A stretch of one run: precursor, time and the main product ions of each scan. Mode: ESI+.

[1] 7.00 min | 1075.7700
mz I(rel)
413.2662 92
414.2700 19
685.4377 100
686.4378 48
687.4422 11

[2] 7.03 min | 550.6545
mz I(rel)
164.9466 40
229.1603 28
298.3485 100
299.3688 45
481.1212 27

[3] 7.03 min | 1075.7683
mz I(rel)
301.1465 5
412.3983 8
413.2664 100
414.2680 20
416.4110 6
665.4537 4
685.4382 97
686.4408 43
687.4404 6

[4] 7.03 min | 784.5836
mz I(rel)
122.0983 100
123.0982 13
124.0884 8
393.2886 4
413.2540 5
439.2070 5
495.2653 10
522.3737 5
663.4512 5

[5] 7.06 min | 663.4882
mz I(rel)
307.1144 5
327.0837 9
383.1433 32
384.1500 5
439.2063 43
440.2057 14
495.2672 95
496.2715 23
551.3312 100
552.3391 35
607.3983 22
608.3973 9

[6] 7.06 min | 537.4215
mz I(rel)
196.2144 100
369.2038 73
523.6278 92

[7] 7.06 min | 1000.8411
mz I(rel)
439.2084 16
495.2679 78
496.2753 23
551.3292 75
552.3342 20
553.3206 6
607.3945 92
608.3921 22
609.3956 7
663.4561 100
664.4598 46
665.4665 12

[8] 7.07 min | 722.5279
mz I(rel)
383.1349 7
384.1526 4
439.2020 25
440.2086 10
495.2682 37
496.2693 9
551.3321 16
552.3195 7
607.3875 22
608.3983 7
663.4637 15
664.4482 7
685.4374 100
686.4429 8

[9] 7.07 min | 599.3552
mz I(rel)
161.1299 65
233.1336 74
269.2550 84
279.1761 93
286.1845 68
334.0082 84
378.2760 71
427.2980 65
505.2827 65
527.3683 68
537.3981 87
551.3920 100
596.4930 100

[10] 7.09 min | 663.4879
mz I(rel)
327.0807 11
328.0817 5
363.1786 5
383.1397 36
384.1372 8
439.2052 58
440.2054 11
495.2671 100
496.2713 35
551.3293 87
552.3309 27
553.3303 5
607.3901 28
608.3926 10

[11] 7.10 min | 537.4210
mz I(rel)
249.0650 50
298.3523 45
300.2183 48
367.1151 86
369.1846 100
496.3100 43
535.3568 95

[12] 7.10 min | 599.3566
mz I(rel)
83.0922 92
100.1114 76
203.1852 63
260.1663 100
466.2364 61
494.3949 90
505.2531 97
538.4910 74
595.4935 55
596.2404 68
596.5147 42

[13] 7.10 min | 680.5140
mz I(rel)
212.2051 8
223.2360 7
239.2356 5
286.0546 7
303.3075 7
304.3185 7
307.0934 8
327.0909 15
328.0816 8
338.3461 14
339.3523 14
340.3412 7
370.3340 6
383.1467 22
384.1394 10
385.1198 6
419.2327 6
439.2070 57
440.2014 15
441.2166 8
486.0967 8
495.2672 100
496.2705 35
497.2667 5
513.2792 9
551.3278 96
552.3238 29
553.3234 6
607.3925 83
608.3947 49
609.4086 15
663.4496 49
664.4613 26
677.5013 7

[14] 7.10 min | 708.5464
mz I(rel)
130.1593 11
175.0170 8
251.0505 9
331.9954 6
368.3618 6
371.3328 5
376.8139 11
383.1480 18
397.3402 7
407.1577 8
439.2057 74
440.2110 18
441.2526 10
482.1839 6
494.4090 7
495.2663 90
496.2611 27
497.2706 9
516.8522 14
537.3967 8
551.3253 100
552.3328 37
553.3019 5
607.3894 86
608.3928 31
609.3863 22
636.7168 13
663.4526 43
664.4620 19
686.4484 7
705.5178 7

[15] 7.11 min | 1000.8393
mz I(rel)
439.2029 14
440.2105 7
495.2672 96
496.2693 29
497.2799 4
551.3265 75
552.3285 34
553.3294 11
607.3943 84
608.3950 29
609.4075 8
663.4543 100
664.4593 36
665.4568 8

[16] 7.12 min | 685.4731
mz I(rel)
251.0506 58
260.1603 54
329.0869 62
355.7973 60
385.1501 84
399.7835 70
440.1998 66
496.2662 100
497.2790 94
498.2431 58
552.3307 56
572.7116 56
573.6119 72
588.3295 64
623.7880 78
665.4697 58
672.3768 52

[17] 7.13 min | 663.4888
mz I(rel)
327.0788 8
383.1402 30
384.1404 6
439.2021 77
440.2123 20
495.2663 100
496.2683 37
497.2747 4
551.3298 91
552.3323 21
553.3300 6
607.3940 29
608.4001 17

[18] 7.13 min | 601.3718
mz I(rel)
163.1180 24
430.4256 15
485.3383 13
505.2819 20
547.4171 39
557.4243 13
599.3287 100
599.5602 15

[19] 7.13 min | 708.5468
mz I(rel)
93.0718 8
111.1185 9
130.1593 6
145.1779 9
147.1148 7
307.1080 10
340.3159 5
370.3340 6
373.2344 5
376.3443 10
383.1448 19
419.2067 10
422.0957 17
439.2037 54
440.2111 19
495.2642 100
496.2656 32
497.2786 9
505.2819 5
551.3267 52
551.5707 6
552.3372 29
553.3425 6
607.3939 67
608.3978 22
609.3875 9
663.4648 27
664.4600 19
666.4911 7
706.5028 11

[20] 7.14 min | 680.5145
mz I(rel)
259.1846 8
286.1840 6
305.1419 6
339.3406 9
383.1429 39
384.1367 7
439.2067 71
440.2063 19
441.2034 8
455.2097 8
495.2666 100
496.2609 33
499.7238 6
551.3246 91
552.3358 44
553.3386 12
607.3907 85
608.4029 24
609.4337 6
610.4561 8
639.5508 8
663.4585 27
664.4568 16
676.6477 6
677.4438 7

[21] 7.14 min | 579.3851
mz I(rel)
239.0780 18
240.9579 13
242.9668 7
249.7898 13
260.0678 9
315.1111 35
319.2295 8
337.1043 33
393.1607 81
394.1691 11
407.2736 8
409.1667 8
412.1633 8
449.2245 100
450.2255 25
451.2204 27
459.3942 8
465.2151 18
467.2555 11
505.2899 83
506.2958 39
506.4673 17
527.3967 8
534.1515 9
535.3181 5
561.3779 9
562.3408 11
577.3121 13
577.5878 7

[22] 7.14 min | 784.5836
mz I(rel)
118.0980 8
122.0983 100
122.1627 4
123.0998 12
124.0975 11
225.0683 4
368.3374 7
368.4230 4
407.3251 5
495.2779 4
551.3205 8
607.3990 5
608.3752 6
663.4256 5

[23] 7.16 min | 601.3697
mz I(rel)
143.9064 33
195.1004 37
272.1185 32
312.2880 33
320.2451 34
365.1408 42
392.2381 33
401.2264 28
535.4064 30
598.8916 33
599.3329 100

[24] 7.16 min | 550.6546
mz I(rel)
233.1147 25
273.2236 14
298.3426 100
299.3538 31
300.3582 8
307.2957 11
507.2917 13
509.3171 61
510.3055 12
534.6840 17
547.5947 22
547.9144 13
548.6218 18

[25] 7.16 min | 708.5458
mz I(rel)
137.1371 5
157.1023 6
262.1390 5
272.3288 5
281.1611 6
289.2014 7
297.2451 5
312.1866 7
327.0793 11
348.7882 5
363.1805 8
383.1438 27
439.2027 52
440.2090 21
441.2185 5
443.3364 7
456.3409 5
495.2639 100
496.2703 45
497.2845 5
538.4045 7
551.3216 84
552.3298 21
553.3445 16
583.7491 5
601.3431 5
601.6401 8
607.3904 72
608.3990 22
609.4235 6
618.4531 6
662.9753 6
663.4523 59
664.4597 16
705.5295 8
706.7217 6

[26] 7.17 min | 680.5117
mz I(rel)
147.1202 5
186.0556 6
251.0516 4
260.1716 5
279.1661 6
288.1942 5
289.2881 4
327.0909 6
383.1444 10
384.1583 5
439.2079 33
440.2062 10
441.2051 5
463.4212 5
477.0630 5
495.2669 100
496.2670 21
497.2878 4
502.7939 7
542.2419 7
551.3334 57
552.3348 23
553.3604 6
607.3975 55
608.4000 4
609.3945 12
661.6631 7
663.4680 35
664.4539 14
677.4536 4

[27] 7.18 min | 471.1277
mz I(rel)
116.0587 22
122.0937 9
124.0878 8
149.1293 10
172.1182 77
205.1989 10
208.0851 7
242.9976 8
368.3878 8
400.2312 8
426.3377 9
454.4638 8
468.4679 7
469.3880 100

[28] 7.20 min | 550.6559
mz I(rel)
136.1084 10
147.0809 13
204.1858 8
235.0933 7
236.2087 14
251.0465 10
286.1946 10
288.1929 10
296.3303 24
298.1456 13
298.3510 100
299.3490 47
307.0933 10
336.2127 10
341.2923 9
350.7654 8
379.2551 11
391.2021 11
514.7096 9
548.5978 9

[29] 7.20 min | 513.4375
mz I(rel)
143.0202 60
158.1018 100
213.1252 75
265.1909 50
411.4128 60
469.3794 53
470.4433 53
511.4034 90

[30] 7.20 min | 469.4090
mz I(rel)
116.0566 42
172.1136 100
176.1487 13
227.1767 20
258.2515 13
268.0321 18
270.2489 15
275.1009 31
285.1604 18
286.0329 15
427.3102 28
428.3121 15
429.3225 28
430.3063 18
466.4342 9
467.3132 19

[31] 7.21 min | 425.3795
mz I(rel)
177.1568 48
339.2230 39
378.0892 37
407.2991 33
408.3932 52
422.3174 28
423.3312 100

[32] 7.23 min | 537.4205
mz I(rel)
136.1300 48
171.1170 50
173.0820 55
187.1246 58
199.1162 55
286.1823 55
313.2867 39
369.2016 73
413.1966 34
516.3566 30
534.3784 25
535.3635 100

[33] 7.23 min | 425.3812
mz I(rel)
95.0865 7
175.0582 4
178.1668 5
190.0568 7
214.1488 4
234.2913 5
284.2447 4
313.2091 5
392.2594 7
393.2747 5
407.2903 17
408.2917 6
422.3239 6
423.3215 100

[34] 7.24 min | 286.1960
mz I(rel)
146.0582 15
147.0724 16
148.0712 11
159.0641 6
175.0629 47
186.0549 100
187.0549 11
188.0753 27
201.0817 6
245.9949 7
284.3027 10

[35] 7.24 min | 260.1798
mz I(rel)
146.0615 80
146.1771 41
162.0604 23
175.0653 100
176.0613 34
186.0537 28
187.0549 25
188.0704 53
189.0657 32
200.1068 22
214.1208 20
258.1529 70

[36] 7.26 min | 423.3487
mz I(rel)
134.9944 11
169.1051 9
233.0926 8
266.1346 11
312.2732 10
321.1432 14
345.2816 11
351.2727 15
352.2449 8
391.2563 22
393.2728 30
407.2896 100
408.2985 17
419.7258 11
420.3152 6
421.3268 27

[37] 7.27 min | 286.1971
mz I(rel)
133.0538 8
146.0602 48
147.0716 27
156.0797 10
157.0846 12
159.0639 24
174.0418 6
174.8135 9
175.0628 67
176.0714 12
183.0662 10
186.0529 100
187.0546 15
188.0733 16
189.0650 9
192.0565 7
200.0628 10
201.0831 10
202.0679 10
216.1024 12
284.2444 13
284.3391 14

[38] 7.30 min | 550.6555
mz I(rel)
130.1588 20
135.1208 12
143.0121 14
172.0692 14
187.0639 19
233.9505 12
248.1595 16
281.2657 13
296.3423 16
298.3508 100
299.3406 19
314.2145 12
325.3384 11
383.3236 12
410.1841 17
461.3026 9
507.5316 14
509.3253 11
523.0707 22
546.4161 12
547.4963 8

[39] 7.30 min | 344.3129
mz I(rel)
230.1541 19
240.2413 17
245.1564 19
258.2096 13
285.2993 21
288.2243 22
314.2460 49
328.2626 100
329.2590 30
342.2247 17

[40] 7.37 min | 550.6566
mz I(rel)
122.0855 29
183.1010 28
184.1461 24
271.1600 26
298.3496 100
299.3446 38
301.1342 25
510.4502 24
548.3542 20
549.0494 17

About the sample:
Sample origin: Pseudomonas aeruginosa
Instrument: microTOF LC
Run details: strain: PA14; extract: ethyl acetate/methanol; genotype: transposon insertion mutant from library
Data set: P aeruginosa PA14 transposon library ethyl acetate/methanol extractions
